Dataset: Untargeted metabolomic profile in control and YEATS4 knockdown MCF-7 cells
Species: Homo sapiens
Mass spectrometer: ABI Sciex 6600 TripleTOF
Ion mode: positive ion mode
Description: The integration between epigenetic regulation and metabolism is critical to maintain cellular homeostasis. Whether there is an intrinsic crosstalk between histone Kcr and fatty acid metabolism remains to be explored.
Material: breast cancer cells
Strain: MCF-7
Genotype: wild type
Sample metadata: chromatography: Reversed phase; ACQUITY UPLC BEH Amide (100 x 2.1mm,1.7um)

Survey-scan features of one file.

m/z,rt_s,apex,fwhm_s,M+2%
257.099,358,1.1e4,3,-
190.125,358,3.2e3,4,-
439.161,359,2.0e3,4,-
277.107,359,1.8e3,6,-
176.133,359,1.6e3,4,-
345.202,359,1.4e3,3,-
365.119,359,1.4e3,5,-
295.108,359,1.3e3,4,-
171.093,360,7.2e3,3,-
547.321,360,5.5e3,8,-
138.106,360,1.9e3,4,-
247.102,360,1.3e3,3,-
704.222,360,1.3e3,4,-
83.063,361,1.1e4,4,-
136.066,361,5.5e3,10,-
95.063,361,5.2e3,4,-
227.109,361,3.0e3,3,-
140.006,361,2.7e3,40,-
233.121,361,2.3e3,4,-
1131.585,361,1.8e3,3,-
200.047,361,1.8e3,4,-
194.038,361,1.4e3,4,-
308.104,361,1.4e3,9,-
422.122,361,1.4e3,10,-
368.107,361,1.2e3,4,-
483.131,361,8.2e3,3,-
816.475,361,7.5e3,4,-
93.048,361,6.0e3,4,-
979.773,361,3.1e3,5,-
81.047,361,3.0e3,4,-
979.369,361,2.6e3,5,-
82.054,361,2.5e3,5,-
642.922,361,2.4e3,3,-
699.978,361,2.2e3,4,-
820.306,361,2.1e3,4,-
984.167,361,2.1e3,6,-
245.122,361,1.9e3,3,-
980.174,361,1.6e3,4,-
699.836,361,1.6e3,4,-
984.368,361,1.5e3,5,-
984.572,361,1.4e3,3,-
820.641,361,1.4e3,4,-
983.763,361,1.2e3,4,-
464.135,362,7.0e3,2,-
380.164,362,6.1e3,5,-
816.307,362,5.4e3,4,-
100.078,362,4.2e3,3,-
979.570,362,4.0e3,3,-
979.968,362,2.9e3,3,-
820.141,362,2.2e3,4,-
700.266,362,2.1e3,4,-
983.965,362,2.0e3,5,-
114.094,362,1.5e3,3,-
988.365,362,1.3e3,3,-
101.062,363,9.6e3,3,-
721.245,363,4.6e3,6,-
873.336,363,2.5e3,2,-
71.953,363,1.2e3,23,-
189.093,363,8.2e3,8,-
802.316,364,9.0e3,4,-
956.371,364,7.0e3,4,17
526.220,364,6.8e3,4,-
618.238,364,4.6e3,4,-
875.347,364,4.0e3,4,-
556.196,364,3.6e3,4,-
489.678,364,3.6e3,4,-
340.113,364,3.3e3,4,-
783.834,364,3.1e3,3,-
775.356,364,2.0e3,3,-
606.246,364,1.8e3,6,-
174.013,364,1.6e3,11,-
405.651,365,1.2e4,4,-
654.778,365,1.0e4,4,-
283.121,365,9.9e3,6,-
322.121,365,9.5e3,7,-
1067.420,365,9.0e3,3,-
1029.460,365,8.6e3,3,-
522.230,365,7.4e3,3,-
673.761,365,6.7e3,3,-
922.888,365,6.2e3,3,-
919.879,365,6.2e3,3,-
125.004,365,5.9e3,4,-
417.252,365,4.5e3,3,-
513.656,365,3.9e3,3,-
780.330,365,3.9e3,3,-
931.382,365,3.8e3,3,-
541.227,365,3.7e3,4,-
1059.435,365,3.2e3,3,-
337.105,365,3.1e3,6,-
100.938,365,2.9e3,18,-
749.805,365,2.6e3,4,-
1069.424,365,2.5e3,3,-
544.206,365,2.0e3,4,-
397.663,365,2.0e3,4,-
593.212,365,2.0e3,4,-
949.397,365,1.6e3,4,-
677.749,365,1.6e3,4,-
343.086,365,1.6e3,7,-
870.326,365,1.6e3,4,-
355.090,365,1.2e3,7,-
809.311,365,1.2e3,4,-
927.378,365,1.2e3,4,-
537.718,365,8.8e3,4,-
240.109,365,7.6e3,4,-
619.212,365,6.7e3,4,-
322.116,365,6.5e3,6,-
261.616,365,5.3e3,4,-
746.798,365,5.3e3,3,-
898.310,365,5.1e3,4,-
266.106,365,4.6e3,3,-
269.103,365,3.0e3,4,-
1155.428,365,2.2e3,3,-
684.232,365,2.2e3,5,-
274.102,365,2.0e3,8,-
751.299,365,2.0e3,3,-
677.232,365,2.0e3,3,-
964.394,365,2.0e3,4,-
613.204,365,1.6e3,6,-
86.099,365,1.6e3,5,-
441.196,365,1.6e3,4,-
656.276,365,1.6e3,3,-
626.199,365,1.6e3,3,-
959.382,365,1.2e3,3,-
858.317,365,1.2e3,3,-
778.365,365,1.2e3,3,-
943.401,365,1.2e3,3,-
962.388,366,1.1e4,4,-
384.079,366,9.3e3,7,-
940.395,366,9.3e3,4,-
545.203,366,7.0e3,5,-
991.417,366,6.4e3,3,-
706.281,366,4.9e3,4,-
563.211,366,4.5e3,4,-
707.278,366,4.0e3,5,-
820.324,366,2.8e3,4,-
978.370,366,2.7e3,4,-
403.149,366,2.6e3,7,-
657.166,366,2.6e3,3,-
306.099,366,2.4e3,6,-
371.330,366,2.3e3,26,-
643.190,366,2.2e3,4,-
483.208,366,2.0e3,3,-
409.157,366,2.0e3,6,-
400.055,366,2.0e3,8,-
642.203,366,2.0e3,3,-
683.282,366,2.0e3,4,-
678.262,366,1.6e3,4,-
661.260,366,1.6e3,4,-
415.130,366,1.6e3,6,-
836.318,366,1.2e3,5,-
377.219,366,1.2e3,5,-
611.206,366,1.2e3,7,-
561.180,366,1.2e3,4,-
336.100,366,1.1e4,4,-
641.192,366,1.0e4,4,-
144.052,366,5.0e3,5,-
471.176,366,4.0e3,3,-
505.189,366,4.0e3,5,-
442.145,366,3.9e3,6,-
618.742,366,3.3e3,4,-
345.090,366,2.1e3,5,-
141.070,366,2.0e3,4,-
185.029,366,2.0e3,4,-
426.129,366,2.0e3,6,-
867.316,366,1.6e3,5,-
612.207,366,1.6e3,6,-
314.101,366,1.2e3,4,-
588.226,366,1.2e3,4,-
244.103,366,1.2e3,4,-
221.027,367,1.2e4,10,-
404.150,367,8.9e3,3,-
455.204,367,6.1e3,3,-
383.085,367,3.7e3,6,-
237.002,367,2.9e3,6,-
295.108,367,2.4e3,6,-
645.244,367,2.0e3,3,-
440.077,367,1.6e3,6,-
304.598,367,1.6e3,6,-
391.300,367,1.6e3,8,-
332.110,367,1.6e3,6,-
256.104,367,1.3e3,5,-
327.026,367,1.2e3,4,-
341.111,367,1.2e3,6,-
218.149,367,1.2e3,3,-
70.067,368,1.2e4,4,-
149.028,368,7.1e3,20,-
116.073,368,5.9e3,3,-
493.162,368,4.6e3,3,-
115.090,368,4.3e3,4,-
114.058,368,3.7e3,5,-
250.997,368,3.4e3,4,-
432.236,368,2.6e3,6,-
351.133,368,2.6e3,4,-
369.226,368,2.6e3,3,-
536.187,368,2.6e3,10,-
264.050,368,2.4e3,3,-
225.214,368,2.4e3,4,-
369.076,368,2.1e3,9,-
388.135,368,1.7e3,4,-
610.212,368,1.6e3,8,-
204.129,368,1.3e3,25,-
841.438,368,8.5e3,3,-
169.063,368,8.0e3,3,-
367.083,368,3.8e3,5,-
247.104,368,2.9e3,4,-
658.404,368,1.4e3,4,-
214.067,369,7.4e3,4,-
517.148,369,7.1e3,2,-
467.154,369,6.0e3,3,-
178.064,369,5.6e3,3,-
151.052,369,3.7e3,4,-
132.080,369,2.7e3,5,-
724.267,369,2.6e3,4,-
848.520,369,1.3e3,3,-
71.954,369,1.2e3,7,-
547.321,369,1.2e3,4,-
429.262,370,4.5e3,3,-
495.166,370,3.8e3,4,-
233.123,370,2.9e3,3,-
166.059,370,2.0e3,20,-
188.181,370,1.7e3,8,-
879.492,370,1.5e3,3,-
503.153,370,1.4e3,3,-
614.370,370,1.3e3,3,-
304.174,370,9.2e3,4,-
88.041,370,5.1e3,3,-
429.075,370,5.0e3,3,-
211.152,370,3.3e3,5,-
481.170,370,3.0e3,4,-
319.053,370,2.4e3,3,-
171.101,370,2.3e3,9,-
398.216,370,2.1e3,5,-
313.125,370,2.0e3,3,-
342.031,370,1.7e3,3,-
321.051,370,1.3e3,3,-
684.152,371,8.9e3,3,-
883.246,371,8.4e3,3,-
690.166,371,7.3e3,3,-
921.200,371,7.2e3,3,-
475.101,371,7.2e3,4,-
668.185,371,6.7e3,3,-
646.201,371,6.6e3,3,-
176.998,371,6.1e3,3,-
173.026,371,6.0e3,3,-
905.228,371,6.0e3,3,-
439.122,371,5.0e3,3,-
899.218,371,4.8e3,3,-
469.084,371,4.7e3,3,-
644.141,371,4.2e3,3,-
62.061,371,3.6e3,3,-
1136.265,371,3.1e3,3,-
461.105,371,2.4e3,3,-
242.068,371,2.2e3,3,-
273.095,371,2.1e3,4,-
497.084,371,2.1e3,4,-
491.072,371,2.0e3,3,-
314.043,371,1.8e3,3,-
438.128,371,1.4e3,3,-
155.015,371,1.2e3,3,-
706.133,372,5.1e3,3,-
927.210,372,5.1e3,3,-
255.069,372,4.7e3,3,-
702.380,372,4.5e3,4,-
712.146,372,4.1e3,3,-
413.772,372,4.0e3,6,-
687.157,372,3.9e3,3,-
728.119,372,3.0e3,3,-
826.536,372,2.9e3,6,-
357.229,372,2.4e3,3,-
944.180,372,2.3e3,3,-
404.128,372,1.8e3,3,-
959.156,372,1.8e3,3,-
701.882,372,1.4e3,3,-
965.165,372,7.5e3,3,15
95.063,372,5.1e3,7,-
949.191,372,4.9e3,3,-
401.078,372,4.8e3,2,-
81.047,372,3.5e3,32,-
734.137,372,3.2e3,5,-
82.054,372,2.8e3,24,-
1180.229,372,2.6e3,3,-
981.137,372,2.6e3,3,-
709.145,372,2.1e3,3,-
203.057,372,1.8e3,6,-
1142.371,372,1.7e3,3,-
112.090,372,1.4e3,14,-
348.085,372,1.4e3,9,-
262.060,372,1.4e3,5,-
449.223,372,1.3e3,3,-
1186.237,372,1.3e3,2,-
548.136,372,1.3e3,3,-
1196.203,372,1.2e3,3,-
83.062,373,1.0e4,20,-
93.047,373,6.1e3,10,-
361.223,373,4.2e3,3,-
251.133,373,3.5e3,16,-
101.074,373,3.0e3,17,-
384.203,373,2.5e3,7,-
129.663,373,1.9e3,4,-
446.176,373,1.2e3,5,-
480.133,374,3.4e3,3,-
808.178,374,2.7e3,3,-
147.619,374,2.1e3,3,-
293.095,374,4.5e3,3,-
263.097,374,4.3e3,2,-
285.080,374,3.8e3,3,-
256.102,374,3.8e3,3,-
186.013,375,6.9e3,6,-
312.128,375,3.2e3,3,-
355.055,375,2.8e3,4,-
192.030,375,2.6e3,4,-
161.098,375,2.4e3,3,-
656.819,376,1.1e4,3,-
317.194,376,6.4e3,2,-
418.257,376,5.8e3,4,-
429.175,376,5.3e3,3,-
366.124,376,3.5e3,3,-
664.806,376,3.3e3,3,-
116.074,376,3.2e3,4,-
654.339,376,2.1e3,3,-
246.190,376,9.2e3,4,-
603.274,376,2.5e3,3,-
201.023,376,1.8e3,4,-
348.056,377,6.1e3,3,-
493.112,377,4.5e3,6,-
369.229,377,1.7e3,7,-
515.092,377,1.2e3,5,-
653.149,378,1.1e4,4,24
332.083,378,1.1e4,5,-
688.140,378,3.2e3,3,-
340.095,378,2.7e3,5,-
276.130,378,2.5e3,5,-
664.146,378,2.2e3,4,-
982.226,378,1.6e3,5,-
323.116,378,1.6e3,4,-
703.132,378,1.2e3,9,-
538.182,378,1.2e3,7,-
458.243,378,1.2e3,4,-
1012.215,378,1.2e3,3,-
702.416,378,1.2e3,3,-
116.037,378,9.8e3,5,-
637.181,378,9.6e3,4,-
245.066,378,8.6e3,3,-
307.161,378,8.1e3,3,-
177.038,378,7.9e3,5,-
352.068,378,4.1e3,18,-
144.015,378,4.0e3,4,-
215.056,378,3.4e3,4,-
322.080,378,2.5e3,4,-
319.056,378,2.1e3,5,-
609.246,378,1.9e3,6,-
351.132,378,1.5e3,10,-
673.365,378,1.5e3,6,-
713.084,378,1.4e3,5,-
998.191,378,1.4e3,4,-
363.101,378,1.4e3,7,-
164.023,378,1.4e3,4,-
88.042,379,8.3e3,5,-
659.165,379,7.6e3,6,15
745.441,379,6.8e3,4,-
406.229,379,4.6e3,3,-
479.093,379,3.8e3,3,-
681.148,379,3.3e3,6,-
370.026,379,1.9e3,4,-
329.018,379,1.8e3,41,-
838.198,379,1.7e3,4,-
337.157,379,1.2e3,8,-
1042.164,379,1.2e3,5,-
173.097,379,1.2e3,8,-
347.063,380,8.7e3,6,-
675.133,380,5.6e3,6,-
391.235,380,5.4e3,3,-
476.182,380,4.8e3,3,-
613.184,380,4.7e3,6,-
490.196,380,3.5e3,6,-
399.160,380,3.0e3,20,-
241.137,380,2.5e3,3,-
517.275,380,2.4e3,4,-
356.088,380,2.1e3,5,-
171.997,380,2.0e3,5,-
697.115,380,2.0e3,8,-
1004.212,380,1.8e3,4,-
1026.200,380,1.4e3,6,-
583.309,380,1.4e3,6,-
327.018,380,1.2e3,8,-
343.136,380,1.2e4,5,-
247.102,380,7.8e3,3,-
171.081,380,7.2e3,3,-
362.098,380,5.2e3,8,-
360.164,380,5.0e3,5,-
163.065,380,4.9e3,5,-
364.143,380,3.9e3,6,-
714.394,380,2.9e3,4,-
269.086,380,2.9e3,3,-
534.169,380,2.5e3,4,-
462.203,380,2.1e3,4,-
249.118,380,1.8e3,3,-
672.218,380,1.7e3,4,-
285.062,380,1.6e3,4,-
489.212,380,1.4e3,3,-
